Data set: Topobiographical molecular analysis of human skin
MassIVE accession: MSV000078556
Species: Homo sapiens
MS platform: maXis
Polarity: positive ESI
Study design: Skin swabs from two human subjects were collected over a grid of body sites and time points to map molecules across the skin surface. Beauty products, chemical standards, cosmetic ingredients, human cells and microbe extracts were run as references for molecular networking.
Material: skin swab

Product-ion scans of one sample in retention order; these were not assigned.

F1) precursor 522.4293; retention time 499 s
#Product m/z	Height
511.3950	1.000
513.3692	0.945
513.8751	0.858
510.8934	0.669
519.4035	0.614
519.9084	0.606
173.1537	0.551
269.7211	0.401
301.2237	0.394
272.1970	0.370
514.8854	0.346
212.1797	0.323
520.4055	0.323
512.4080	0.315
511.8877	0.299
514.3759	0.283
289.2356	0.268
233.1705	0.252
509.7677	0.244
298.7478	0.236
159.1356	0.228
369.2637	0.220

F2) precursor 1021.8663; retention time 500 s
#Product m/z	Height
269.7231	1.000
231.1959	0.964
1003.7535	0.929
232.1118	0.893
147.9939	0.822
365.1492	0.822
1000.6967	0.822
174.1487	0.750
175.1603	0.750
201.1145	0.750
291.2154	0.750
365.2859	0.750
507.3847	0.750
115.1140	0.714
173.1477	0.714
507.3156	0.714
884.7368	0.714
123.1132	0.678
217.2020	0.678
289.1021	0.678
521.5106	0.678
290.2374	0.607

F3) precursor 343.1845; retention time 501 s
#Product m/z	Height
163.0756	1.000
105.0337	0.474
164.0807	0.129
194.0332	0.057
99.0490	0.055
163.1053	0.053
158.9602	0.051
321.8303	0.051
135.0502	0.048
301.1376	0.048
230.0807	0.046
309.2004	0.044
341.1804	0.044
341.2812	0.039

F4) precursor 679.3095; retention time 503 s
#Product m/z	Height
365.1357	1.000
337.1052	0.488
366.1384	0.226
338.1068	0.108
367.1430	0.049
362.2333	0.026
598.4822	0.025

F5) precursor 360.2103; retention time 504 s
#Product m/z	Height
163.0749	1.000
105.0339	0.464
164.0776	0.164
106.0369	0.037
118.9661	0.024
163.1180	0.024
133.9089	0.023
219.2108	0.021

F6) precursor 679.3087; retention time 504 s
#Product m/z	Height
365.1375	1.000
337.1057	0.429
366.1387	0.273
338.1085	0.140
367.1425	0.036
339.1036	0.028

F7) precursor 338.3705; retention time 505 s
#Product m/z	Height
321.3167	1.000
303.3071	0.609
212.2013	0.478
135.1159	0.467
123.1155	0.456
97.1018	0.446
226.2187	0.446
322.3219	0.446
111.1176	0.391
282.2818	0.380
198.1869	0.337
163.1501	0.315
254.2453	0.315
153.1297	0.304
233.2294	0.293
100.1125	0.283
164.1477	0.283
171.1575	0.272
237.2204	0.272
265.2650	0.272
149.0309	0.250
179.0656	0.250

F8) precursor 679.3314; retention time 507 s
#Product m/z	Height
365.1367	1.000
337.1053	0.496
366.1390	0.267
338.1086	0.138
367.1407	0.045

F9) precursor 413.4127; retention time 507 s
#Product m/z	Height
395.3674	1.000
396.3723	0.410
159.1155	0.360
411.3627	0.314
177.1265	0.280
145.1007	0.255
119.0846	0.222
161.1315	0.222
213.1644	0.184
141.0698	0.176
151.1114	0.172
175.1474	0.172
137.1336	0.159
191.1423	0.155
199.1468	0.151
173.1306	0.146
247.2463	0.142
187.1437	0.138
160.1270	0.125
107.0844	0.121
214.1747	0.117
411.2968	0.113

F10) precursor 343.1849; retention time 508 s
#Product m/z	Height
163.0755	1.000
105.0329	0.421
164.0780	0.251
106.0361	0.085
283.1760	0.076
145.0673	0.067
340.3823	0.064
257.9492	0.056
327.2023	0.056
341.1989	0.041

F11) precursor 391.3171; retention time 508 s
#Product m/z	Height
149.0233	1.000
167.0347	0.260
150.0277	0.180
151.0291	0.114
121.0291	0.106
195.1241	0.100
305.0833	0.097
145.1008	0.077
122.0301	0.074
159.1180	0.074
120.9126	0.071
147.1147	0.069
247.2442	0.069
235.2450	0.066
251.0471	0.066
261.2487	0.066
283.2329	0.066
221.2225	0.063
329.1725	0.063
105.0719	0.060
233.1942	0.060
289.2979	0.060

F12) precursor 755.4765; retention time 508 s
#Product m/z	Height
365.1349	1.000
366.1423	0.367
173.1527	0.062
752.0590	0.060
367.1449	0.056
231.1947	0.055
413.2636	0.052
751.5611	0.049
368.1334	0.047
751.5986	0.047
119.0918	0.043
497.0190	0.043
272.1937	0.041
660.4830	0.041
298.7485	0.040
115.1099	0.038
752.5703	0.038
505.3466	0.037
753.0596	0.035
243.1766	0.034
330.7362	0.034
337.2693	0.034

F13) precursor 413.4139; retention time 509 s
#Product m/z	Height
395.3650	1.000
396.3709	0.469
159.1171	0.323
411.3621	0.279
161.1306	0.270
145.1003	0.248
255.2068	0.190
131.0872	0.186
177.1229	0.181
105.0686	0.168
133.1049	0.168
119.0876	0.159
221.2348	0.159
241.1975	0.155
215.1808	0.150
171.1153	0.133
311.2741	0.133
142.0824	0.119
284.8146	0.115
200.1569	0.111
123.1154	0.106
165.1671	0.106

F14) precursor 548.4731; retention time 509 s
#Product m/z	Height
539.9110	1.000
540.4149	0.785
173.1543	0.415
540.9168	0.313
542.3854	0.287
214.1537	0.256
298.7378	0.251
270.2131	0.236
272.7015	0.236
327.7645	0.231
429.2810	0.231
115.1105	0.226
117.0905	0.215
272.1900	0.205
542.8992	0.195
263.1570	0.184
174.1577	0.159
231.1929	0.159
135.1219	0.154
295.2258	0.138
233.1733	0.133
241.1874	0.133

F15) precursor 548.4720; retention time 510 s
#Product m/z	Height
539.9144	1.000
540.4124	0.664
542.3852	0.377
542.8929	0.299
173.1524	0.289
298.7430	0.238
540.9200	0.218
251.1826	0.154
543.3896	0.149
289.2318	0.125
231.1966	0.123
174.1555	0.120
295.2249	0.118
117.0916	0.110
115.1104	0.108
269.7195	0.105
233.1763	0.100
487.3237	0.100
277.2149	0.086
175.1315	0.083
541.4359	0.081
270.2189	0.078

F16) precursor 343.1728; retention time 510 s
#Product m/z	Height
163.0762	1.000
105.0330	0.288
164.0762	0.122
165.0791	0.052
125.0932	0.048
227.1738	0.045
255.1757	0.043
106.0403	0.039
123.9440	0.036
261.1107	0.036
92.0595	0.034
341.1694	0.034
340.3945	0.027

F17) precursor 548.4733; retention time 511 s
#Product m/z	Height
539.9137	1.000
540.4149	0.531
173.1526	0.279
542.3896	0.249
115.1123	0.246
540.9149	0.225
542.8914	0.185
231.1938	0.143
541.4158	0.104
269.7208	0.099
214.1568	0.090
251.1844	0.073
327.7629	0.067
301.2172	0.066
272.1964	0.064
328.2649	0.063
337.1057	0.063
185.1342	0.059
241.2167	0.057
117.0913	0.053
295.2243	0.053
298.7434	0.052

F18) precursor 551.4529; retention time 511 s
#Product m/z	Height
548.4247	1.000
548.9244	0.545
540.4151	0.458
173.1535	0.404
539.9106	0.335
549.4315	0.268
540.9146	0.258
542.3897	0.256
543.3929	0.246
542.8906	0.235
115.1116	0.179
298.7369	0.176
174.1587	0.164
272.1979	0.164
301.2193	0.159
231.1983	0.151
290.2417	0.143
295.2345	0.133
549.9379	0.130
185.1354	0.128
541.4123	0.118
243.1809	0.110

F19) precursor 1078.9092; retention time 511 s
#Product m/z	Height
357.2820	1.000
188.1518	0.923
290.2220	0.846
724.3822	0.846
115.1097	0.807
442.8944	0.807
214.9778	0.769
553.8798	0.769
328.9923	0.731
437.2098	0.731
437.8711	0.731
961.5641	0.731
337.1031	0.577
175.1307	0.538

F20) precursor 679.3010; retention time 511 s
#Product m/z	Height
365.1365	1.000
337.1057	0.528
366.1394	0.203
338.1064	0.111
367.1386	0.073
339.1089	0.023
284.2675	0.023
279.1956	0.022
364.8110	0.021
455.3109	0.021
256.2057	0.020
540.3426	0.020
664.1265	0.020

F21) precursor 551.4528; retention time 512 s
#Product m/z	Height
173.1535	1.000
548.9291	0.997
549.4296	0.672
548.4253	0.610
542.3900	0.603
539.9100	0.410
540.4164	0.345
542.8913	0.317
231.1949	0.265
543.3870	0.224
327.7590	0.183
298.7389	0.176
289.2407	0.169
233.1780	0.162
185.1326	0.159
214.1539	0.152
330.2388	0.152
549.9233	0.152
272.1978	0.145
330.7343	0.141
540.9100	0.138
347.2790	0.131

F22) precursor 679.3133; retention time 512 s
#Product m/z	Height
365.1362	1.000
337.1046	0.580
366.1374	0.304
338.1084	0.153
367.1388	0.055
283.2579	0.035
173.1573	0.027
353.1825	0.027
339.1128	0.025
676.6066	0.025
311.2726	0.024
173.0903	0.021

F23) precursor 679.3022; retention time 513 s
#Product m/z	Height
365.1360	1.000
337.1043	0.571
366.1409	0.289
338.1100	0.076
367.1425	0.056
283.2665	0.044
339.1108	0.033
284.2685	0.030
443.8406	0.022
676.6044	0.022
676.6716	0.022
174.1592	0.021
337.0322	0.021
478.3818	0.021
677.5977	0.021
290.7100	0.020

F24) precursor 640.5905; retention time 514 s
#Product m/z	Height
623.5119	1.000
325.1966	0.353
624.5090	0.302
133.0889	0.250
177.1119	0.250
341.3473	0.228
151.1109	0.213
272.1929	0.199
452.3462	0.199
338.1281	0.191
637.5255	0.191
191.9507	0.184
239.1523	0.184
301.2135	0.184
371.2166	0.184
173.1505	0.177
279.1591	0.177
299.2465	0.177
435.8184	0.177
491.4185	0.177
631.3953	0.177
134.1054	0.169

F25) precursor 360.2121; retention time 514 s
#Product m/z	Height
163.0755	1.000
105.0335	0.301
164.0778	0.114
165.0825	0.032
106.0377	0.026
135.0433	0.025
217.0818	0.021

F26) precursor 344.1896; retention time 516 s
#Product m/z	Height
163.0753	1.000
105.0331	0.570
106.0361	0.101
164.0771	0.092
342.4005	0.062
162.8261	0.053
223.1432	0.053
151.0864	0.050
209.1210	0.050
164.9565	0.048
184.8961	0.043

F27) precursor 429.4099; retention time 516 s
#Product m/z	Height
415.1461	1.000
427.3554	1.000
107.0848	0.947
411.3639	0.842
261.1041	0.816
229.1045	0.711
201.1312	0.684
303.3115	0.658
137.0934	0.605
147.1171	0.605
121.0701	0.579
245.1884	0.579
143.0866	0.553
159.0804	0.553
191.0619	0.553
427.2688	0.553
191.1388	0.526
347.2554	0.526
408.3565	0.526
155.0836	0.500
174.0568	0.500
241.1487	0.500

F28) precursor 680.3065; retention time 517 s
#Product m/z	Height
365.1361	1.000
337.1045	0.446
366.1382	0.238
338.1064	0.085
367.1417	0.069
339.1148	0.024

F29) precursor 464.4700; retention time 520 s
#Product m/z	Height
447.4038	1.000
448.4064	0.455
195.1210	0.438
421.3474	0.231
449.4080	0.137
177.1088	0.134
133.0847	0.124
297.3099	0.120
347.8598	0.084
261.1204	0.080
105.0293	0.077
445.3709	0.077
440.8468	0.074
447.4804	0.074
427.3637	0.070
429.3965	0.070
461.3466	0.070
186.8968	0.067
243.9457	0.067
244.9209	0.067
255.2710	0.067
448.3128	0.067

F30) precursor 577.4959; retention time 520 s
#Product m/z	Height
569.9373	1.000
365.1349	0.989
173.1540	0.957
568.9367	0.794
337.1039	0.783
569.4358	0.750
115.1113	0.739
269.7215	0.663
117.0928	0.543
261.1093	0.446
572.4050	0.446
231.1995	0.380
571.4100	0.380
119.0898	0.348
270.7265	0.326
423.8281	0.304
357.7896	0.272
575.4553	0.272
272.1909	0.261
174.1566	0.250
328.2753	0.250
481.9937	0.250
